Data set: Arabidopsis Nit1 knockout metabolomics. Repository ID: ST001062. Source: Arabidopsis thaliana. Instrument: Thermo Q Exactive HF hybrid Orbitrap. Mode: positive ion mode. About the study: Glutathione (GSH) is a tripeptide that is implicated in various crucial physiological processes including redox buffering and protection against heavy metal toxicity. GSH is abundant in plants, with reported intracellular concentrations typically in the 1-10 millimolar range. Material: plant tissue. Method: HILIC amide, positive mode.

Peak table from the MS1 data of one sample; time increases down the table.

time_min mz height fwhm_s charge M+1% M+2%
6.57 96.081 3.5e6 1 - - -
6.57 73.065 1.3e6 3 - - -
6.57 700.282 1.0e6 2 1 32 -
6.57 184.116 6.8e6 2 1 9 5
6.57 381.140 6.5e6 2 1 18 6
6.57 138.128 4.3e6 2 1 12 -
6.57 234.098 4.1e6 3 1 8 9
6.57 185.123 3.9e6 2 1 8 -
6.57 539.177 3.9e6 2 1 22 13
6.57 136.112 3.8e6 2 1 9 -
6.57 103.538 2.6e6 2 - - -
6.57 118.065 2.1e6 7 - - -
6.57 103.540 1.7e6 2 - - -
6.57 170.100 1.6e6 2 - - -
6.57 63.026 1.6e6 2 - - -
6.57 134.097 1.4e6 2 - - -
6.57 110.097 1.1e6 2 - - -
6.57 63.027 1.1e6 2 - - -
6.57 356.145 8.1e5 2 - - -
6.57 352.103 7.9e5 2 - - -
6.60 202.126 6.2e6 11 1 10 5
6.60 84.911 8.5e5 5 - - -
6.61 339.119 6.6e6 3 1 16 12
6.61 443.298 6.1e6 2 1 20 3
6.61 358.150 3.5e6 4 1 18 -
6.61 179.107 2.1e6 4 1 13 -
6.61 402.140 9.1e5 2 1 16 -
6.61 369.108 8.8e5 3 1 21 -
6.61 163.112 8.1e5 4 - - -
6.64 441.103 1.8e6 3 1 18 -
6.64 198.087 1.3e6 3 - - -
6.64 355.118 1.3e6 4 1 28 -
6.65 176.074 6.4e6 2 1 7 5
6.65 161.063 3.5e6 2 1 8 -
6.65 132.084 1.4e6 2 - - -
6.66 145.109 6.1e6 3 1 5 -
6.66 146.060 5.4e6 2 1 11 12
6.66 352.161 5.2e6 2 1 15 -
6.66 240.146 3.7e6 2 1 12 -
6.66 265.112 3.5e6 3 1 12 -
6.66 118.086 3.3e6 15 - - -
6.66 199.064 3.2e6 2 - - -
6.66 148.079 2.4e6 2 - - -
6.66 240.101 2.2e6 3 1 9 -
6.66 185.045 2.1e6 2 - - -
6.66 130.086 2.0e6 2 - - -
6.66 524.177 1.9e6 5 - - -
6.66 191.085 1.8e6 2 - - -
6.66 213.091 1.8e6 3 - - -
6.66 240.072 1.7e6 2 - - -
6.66 305.087 1.6e6 2 1 13 -
6.66 380.192 1.6e6 2 - - -
6.66 170.118 1.5e6 3 1 8 -
6.66 175.119 1.5e6 3 - - -
6.66 84.911 1.5e6 7 - - -
6.66 111.092 1.4e6 9 - - -
6.66 84.081 1.3e6 2 - - -
6.66 362.109 1.3e6 2 - - -
6.66 741.225 1.3e6 2 1 42 -
6.66 128.071 1.3e6 3 - - -
6.66 225.076 1.2e6 3 - - -
6.66 147.077 1.1e6 3 - - -
6.66 210.061 1.1e6 3 - - -
6.66 188.128 1.1e6 2 - - -
6.66 190.108 1.1e6 3 - - -
6.66 116.071 9.9e5 10 - - -
6.66 153.076 9.9e5 2 - - -
6.66 184.074 8.9e5 2 - - -
6.66 303.145 8.8e5 2 - - -
6.66 174.022 8.6e5 2 - - -
6.66 192.051 8.0e5 2 - - -
6.66 373.146 7.9e5 2 - - -
6.67 332.134 5.1e6 2 1 14 -
6.67 130.050 4.4e6 18 1 6 -
6.67 74.097 3.3e6 5 - - -
6.67 471.177 1.9e6 2 1 20 -
6.67 91.029 1.6e6 2 - - -
6.67 386.145 1.4e6 2 - - -
6.67 91.031 9.2e5 2 - - -
6.67 129.139 8.0e5 4 - - -
6.67 369.080 6.0e6 2 1 17 -
6.67 431.002 2.8e6 2 1 15 34
6.67 588.266 1.5e6 2 1 42 -
6.67 328.197 1.3e6 2 - - -
6.67 378.140 9.2e5 2 - - -
6.67 560.235 9.0e5 3 1 17 -
6.67 564.256 7.9e5 1 1 29 -
6.68 212.128 2.7e6 2 - - -
6.68 230.152 1.4e6 2 - - -
6.68 232.120 1.0e6 9 - - -
6.69 424.212 2.7e6 2 - - -
6.69 254.117 8.2e5 4 - - -
6.69 74.097 4.0e6 4 - - -
6.69 438.227 1.3e6 2 - - -
6.69 191.143 1.0e6 3 - - -
6.70 210.080 4.8e6 2 1 9 7
6.70 95.060 3.2e6 1 1 10 -
6.70 339.119 3.0e6 2 1 16 -
6.70 255.138 2.6e6 2 - - -
6.70 384.177 2.0e6 2 1 19 -
6.71 276.138 3.5e6 2 - - -
6.71 267.111 2.0e6 2 - - -
6.71 234.020 1.4e6 4 - - -
6.71 377.075 1.4e6 2 - - -
6.71 248.036 1.3e6 2 - - -
6.71 81.045 1.2e6 2 - - -
6.71 355.187 9.8e5 2 - - -
6.72 386.181 2.9e6 2 1 17 -
6.72 144.079 2.5e6 3 1 7 -
6.72 343.043 1.6e6 2 - - -
6.72 112.896 2.0e6 3 - - -
6.72 87.092 1.1e6 9 - - -
6.72 113.107 1.0e6 20 - - -
6.73 181.038 5.7e6 2 - - -
6.73 74.097 3.7e6 5 - - -
6.73 112.112 1.0e6 7 - - -
6.73 147.169 9.3e5 9 - - -
6.74 72.081 8.7e5 8 - - -
6.74 188.071 4.4e6 3 1 11 -
6.74 169.074 3.9e6 3 1 5 9
6.74 132.121 3.5e6 3 - - -
6.74 124.923 1.8e6 2 - - -
6.74 396.151 8.0e5 3 1 22 -
6.75 281.009 1.5e6 2 - - -
6.75 243.053 1.4e6 3 1 15 -
6.76 103.054 1.3e6 2 - - -
6.76 506.206 1.3e6 2 1 22 -
6.77 325.960 1.5e6 2 1 14 21
6.77 409.921 9.8e5 3 1 15 30
6.78 76.076 1.7e6 1 - - -
6.78 380.219 1.4e6 2 1 24 -
6.79 560.235 1.1e6 2 1 28 -
6.79 581.164 1.0e6 2 1 27 -
6.80 100.076 4.3e6 3 1 6 -
6.80 123.928 8.3e5 3 - - -
6.81 137.063 3.0e6 3 1 5 -
6.81 299.116 2.6e6 3 1 14 5
6.83 79.990 1.5e6 6 - - -
6.84 163.090 1.1e6 3 - - -
6.84 123.928 1.4e6 3 - - -
6.85 443.095 1.0e6 3 1 19 -
6.86 240.082 1.1e6 15 1 13 -
6.87 160.108 5.5e6 3 1 6 -
6.87 86.097 3.0e6 2 1 6 -
6.87 260.187 1.0e6 2 - - -
6.88 208.014 5.4e6 3 1 7 17
6.88 182.058 2.7e6 3 1 10 9
6.88 144.102 1.9e6 3 1 8 -
6.88 291.975 1.3e6 2 - - -
6.89 556.015 4.8e6 2 1 17 28
6.89 100.076 3.6e6 5 - - -
6.89 518.059 2.4e6 2 1 16 18
6.89 400.146 2.0e6 2 1 14 7
6.89 253.049 1.7e6 9 - - -
6.89 242.061 1.6e6 3 1 10 5
6.89 438.102 1.2e6 2 - - -
6.89 238.093 1.2e6 3 - - -
6.89 639.977 9.7e5 2 - - -
6.90 254.043 1.5e6 7 - - -
6.90 201.089 1.2e6 14 - - -
6.91 204.106 8.0e5 3 - - -
6.91 794.616 1.2e6 7 - - -
6.91 307.079 8.1e5 2 - - -
6.92 79.990 1.5e6 3 - - -
6.94 210.882 1.4e6 7 - - -
6.94 126.921 1.3e6 9 - - -
6.94 544.730 4.8e6 7 1 7 25
6.94 294.843 3.4e6 7 1 3 7
6.94 626.693 3.3e6 7 - - -
6.94 628.691 2.0e6 7 - - -
6.94 710.655 2.0e6 7 - - -
6.94 234.126 1.6e6 13 1 13 11
6.94 79.990 1.3e6 2 - - -
6.94 712.653 1.3e6 7 1 8 -
6.94 462.766 1.2e6 7 - - -
6.94 72.710 1.1e6 7 - - -
6.94 796.614 1.1e6 7 1 17 33
6.94 378.805 8.3e5 7 - - -
6.94 878.577 8.2e5 8 1 52 82
6.95 229.066 1.2e6 3 - - -
6.96 184.020 9.8e5 14 - - -
6.97 196.181 5.4e6 2 1 12 -
6.97 354.119 1.2e6 3 1 16 -
6.99 88.076 6.2e6 4 - - -
6.99 74.097 4.1e6 2 - - -
7.00 100.076 5.7e6 3 - - -
7.00 130.086 2.9e6 2 1 7 25
7.00 147.048 1.7e6 3 - - -
7.00 164.074 1.4e6 3 - - -
7.01 133.068 1.1e6 3 - - -
7.01 353.171 1.1e6 4 1 23 -
7.01 113.107 8.5e5 13 - - -
7.02 74.097 4.2e6 2 - - -
7.02 273.121 1.4e6 2 - - -
7.02 87.092 8.3e5 6 - - -
7.03 282.178 3.5e6 2 1 9 9
7.03 126.137 2.7e6 3 - - -
7.03 291.234 2.3e6 2 1 7 -
7.03 266.223 1.2e6 2 - - -
7.03 128.140 1.2e6 3 - - -
